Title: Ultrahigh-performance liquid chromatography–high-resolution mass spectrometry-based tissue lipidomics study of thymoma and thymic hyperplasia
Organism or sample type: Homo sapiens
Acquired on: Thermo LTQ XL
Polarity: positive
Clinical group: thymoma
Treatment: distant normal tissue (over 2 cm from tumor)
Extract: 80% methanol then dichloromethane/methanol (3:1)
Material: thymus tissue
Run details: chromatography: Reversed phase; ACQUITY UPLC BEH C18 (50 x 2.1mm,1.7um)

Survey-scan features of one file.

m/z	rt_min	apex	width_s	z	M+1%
575.549	11.26	8.5e3	45	-	-
575.497	11.28	5.2e3	15	-	-
636.524	11.32	9.2e3	8	-	-
610.564	11.32	8.4e3	14	1	43
575.492	11.32	4.1e3	21	-	-
664.554	11.32	4.0e3	10	-	-
610.577	11.32	2.9e3	17	-	-
602.520	11.32	2.8e3	14	-	-
610.495	11.33	2.9e3	16	-	-
636.482	11.35	3.9e3	14	-	-
115.086	11.35	2.8e3	32	-	-
636.578	11.37	1.4e4	17	1	50
636.538	11.37	1.4e4	16	1	51
601.510	11.37	6.0e3	25	-	-
637.530	11.37	5.4e3	18	-	-
198.674	11.37	5.0e3	12	-	-
602.513	11.37	4.1e3	15	-	-
773.646	11.37	3.3e3	18	-	-
636.628	11.37	3.2e3	15	-	-
689.609	11.37	2.9e3	26	-	-
636.475	11.37	2.8e3	17	-	-
664.484	11.37	2.4e3	18	-	-
196.787	11.39	7.2e3	6	-	-
664.558	11.39	7.1e3	14	1	45
658.486	11.39	7.0e3	17	1	27
641.509	11.41	4.2e4	17	1	34
689.490	11.41	1.4e4	16	1	40
637.582	11.41	6.5e3	16	-	-
610.566	11.41	5.1e3	10	-	-
660.574	11.41	4.2e3	22	-	-
339.288	11.41	3.1e3	13	-	-
665.609	11.41	3.0e3	16	-	-
794.666	11.41	2.9e3	11	-	-
601.515	11.42	6.7e3	5	-	-
692.616	11.42	6.7e3	17	1	54
823.470	11.42	4.9e3	16	1	53
159.141	11.42	4.0e3	16	-	-
764.616	11.42	4.0e3	15	-	-
505.516	11.42	2.8e3	14	-	-
337.273	11.44	5.4e3	14	-	-
636.620	11.44	4.8e3	9	-	-
794.682	11.44	2.9e3	37	-	-
636.612	11.46	4.5e3	14	-	-
636.494	11.46	3.5e3	16	-	-
657.483	11.48	1.5e4	19	-	-
611.182	11.48	2.9e3	34	-	-
664.546	11.48	2.9e3	10	-	-
196.789	11.49	6.6e3	19	-	-
619.526	11.49	4.4e3	9	-	-
754.571	11.49	4.4e3	16	1	51
198.677	11.49	3.8e3	19	-	-
636.635	11.49	3.5e3	14	-	-
521.538	11.49	2.5e3	15	-	-
664.611	11.51	8.2e3	21	1	43
664.567	11.51	6.3e3	20	-	-
504.511	11.51	6.1e3	16	-	-
688.605	11.51	5.4e3	26	-	-
947.769	11.51	5.0e3	36	-	-
198.679	11.51	4.7e3	8	-	-
567.580	11.51	4.0e3	17	-	-
816.667	11.51	3.1e3	25	-	-
665.558	11.51	3.0e3	14	-	-
576.552	11.51	2.9e3	33	-	-
429.209	11.51	2.9e3	23	-	-
864.688	11.57	2.7e3	45	-	-
794.701	11.60	3.2e3	12	-	-
638.558	11.62	3.1e4	7	-	-
946.767	11.62	7.5e3	43	-	-
972.782	11.62	6.1e3	51	1	58
611.606	11.62	3.8e3	15	-	-
113.107	11.66	6.3e4	6	-	-
763.601	11.66	2.0e4	21	1	23
975.801	11.66	3.9e3	35	1	52
566.548	11.68	1.4e4	16	1	32
196.782	11.68	4.3e3	7	-	-
890.704	11.68	4.3e3	17	1	74
762.599	11.71	5.7e4	21	-	-
151.061	11.71	4.0e3	33	-	-
172.152	11.73	2.7e3	36	-	-
829.596	11.73	2.5e3	22	-	-
974.798	11.75	6.3e3	44	-	-
688.585	11.75	3.4e3	15	1	52
196.784	11.77	5.1e3	9	-	-
628.548	11.77	2.9e3	45	-	-
799.664	11.77	2.6e3	81	-	-
794.682	11.77	2.6e3	17	-	-
762.641	11.79	4.1e3	20	-	-
180.080	11.79	2.9e3	13	-	-
919.689	11.79	2.5e3	18	-	-
113.107	11.85	6.4e4	10	-	-
796.581	11.85	4.5e3	17	-	-
198.671	11.86	4.1e3	16	-	-
146.173	11.86	3.5e3	9	-	-
918.683	11.86	3.0e3	19	-	-
429.223	11.88	2.5e3	12	-	-
714.600	11.90	6.4e3	20	1	53
686.568	11.90	5.7e3	17	-	-
272.221	11.90	3.0e3	54	-	-
592.563	11.92	2.8e3	22	-	-
175.163	11.96	5.4e3	39	-	-
180.101	11.98	2.8e3	29	-	-
116.081	12.00	3.2e3	39	-	-
112.094	12.01	2.4e3	68	-	-
113.107	12.03	6.7e4	19	-	-
176.106	12.03	2.6e3	29	-	-
115.122	12.05	5.0e4	30	-	-
196.789	12.05	6.8e3	11	-	-
552.568	12.07	2.8e3	18	-	-
156.149	12.09	3.2e3	33	-	-
196.787	12.11	5.6e3	13	-	-
814.627	12.13	7.0e3	21	1	46
983.791	12.14	2.7e3	26	-	-
123.055	12.16	4.2e4	214	-	-
594.580	12.22	2.9e4	17	1	34
730.571	12.22	2.5e3	19	-	-
318.942	12.26	2.9e3	58	-	-
550.552	12.28	2.9e3	18	1	55
115.122	12.30	5.2e4	14	-	-
630.615	12.30	1.0e4	18	1	42
198.676	12.30	3.5e3	11	-	-
610.611	12.30	2.9e3	15	-	-
113.107	12.31	6.5e4	9	-	-
648.617	12.31	3.7e3	18	-	-
626.569	12.31	2.5e3	23	-	-
158.117	12.33	3.8e3	74	-	-
152.070	12.33	2.4e3	60	-	-
102.125	12.35	5.3e3	10	-	-
146.173	12.35	3.2e3	8	-	-
646.611	12.37	5.0e4	22	1	33
196.789	12.37	4.7e3	13	-	-
146.172	12.43	4.0e3	26	-	-
115.122	12.49	5.0e4	13	-	-
620.595	12.49	3.1e4	18	-	-
103.122	12.49	1.6e4	158	-	-
196.786	12.49	5.2e3	6	-	-
764.636	12.49	4.4e3	28	-	-
406.915	12.49	2.9e3	93	-	-
790.652	12.50	4.6e3	31	1	50
166.086	12.52	2.8e3	58	-	-
116.143	12.54	4.3e4	385	-	-
621.598	12.54	1.1e4	18	1	22
111.054	12.54	4.4e3	16	-	-
794.694	12.54	2.5e3	43	-	-
100.111	12.56	2.2e4	718	-	-
196.788	12.56	5.3e3	19	-	-
429.258	12.56	2.5e3	8	-	-
610.621	12.58	9.8e3	17	1	38
797.677	12.60	4.3e3	22	1	35
804.570	12.62	5.7e3	18	1	56
113.070	12.64	6.0e3	82	-	-
111.091	12.66	4.5e4	124	-	-
795.671	12.66	3.8e4	26	1	43
565.563	12.66	4.2e3	17	1	53
131.117	12.66	3.6e3	32	-	-
151.096	12.68	7.6e3	35	-	-
194.117	12.68	5.1e3	88	-	-
196.791	12.68	4.9e3	6	-	-
746.567	12.69	3.5e4	18	1	37
564.569	12.71	2.9e3	17	-	-
611.182	12.71	2.5e3	94	-	-
144.138	12.73	2.7e3	15	-	-
103.111	12.77	2.5e4	559	-	-
123.091	12.77	5.0e3	28	-	-
141.138	12.79	7.0e3	18	-	-
748.572	12.79	3.5e3	18	-	-
968.805	12.79	2.6e3	19	-	-
196.154	12.81	5.1e3	125	-	-
714.599	12.81	4.7e3	18	1	37
756.631	12.81	2.5e3	17	-	-
159.149	12.85	3.3e3	67	-	-
788.669	12.86	1.6e4	30	-	-
662.569	12.86	1.5e4	20	-	-
116.143	12.88	4.5e4	46	-	-
198.677	12.88	3.7e3	54	-	-
787.666	12.92	3.8e4	27	-	-
663.572	12.92	5.4e3	19	-	-
789.672	12.92	3.8e3	31	-	-
690.600	12.94	2.1e4	19	1	44
769.655	12.94	1.8e4	32	1	47
972.730	12.96	4.5e3	22	1	71
717.619	13.00	2.2e4	17	-	-
652.584	13.00	4.7e3	20	-	-
624.552	13.00	3.0e3	18	1	46
129.101	13.02	3.1e3	20	-	-
778.652	13.02	3.0e3	35	-	-
429.300	13.02	2.5e3	17	-	-
352.247	13.02	2.5e3	128	-	-
196.788	13.03	5.0e3	8	-	-
102.129	13.03	3.9e3	19	-	-
939.765	13.03	2.7e3	45	-	-
688.585	13.05	3.8e4	17	1	38
761.649	13.05	7.8e3	23	-	-
503.499	13.05	3.7e3	59	-	-
633.626	13.05	2.9e3	42	-	-
716.617	13.07	6.5e4	17	-	-
115.122	13.07	5.3e4	26	-	-
198.672	13.07	2.5e3	9	-	-
718.621	13.09	5.0e3	18	-	-
161.070	13.09	3.2e3	36	-	-
938.761	13.11	4.4e3	45	-	-
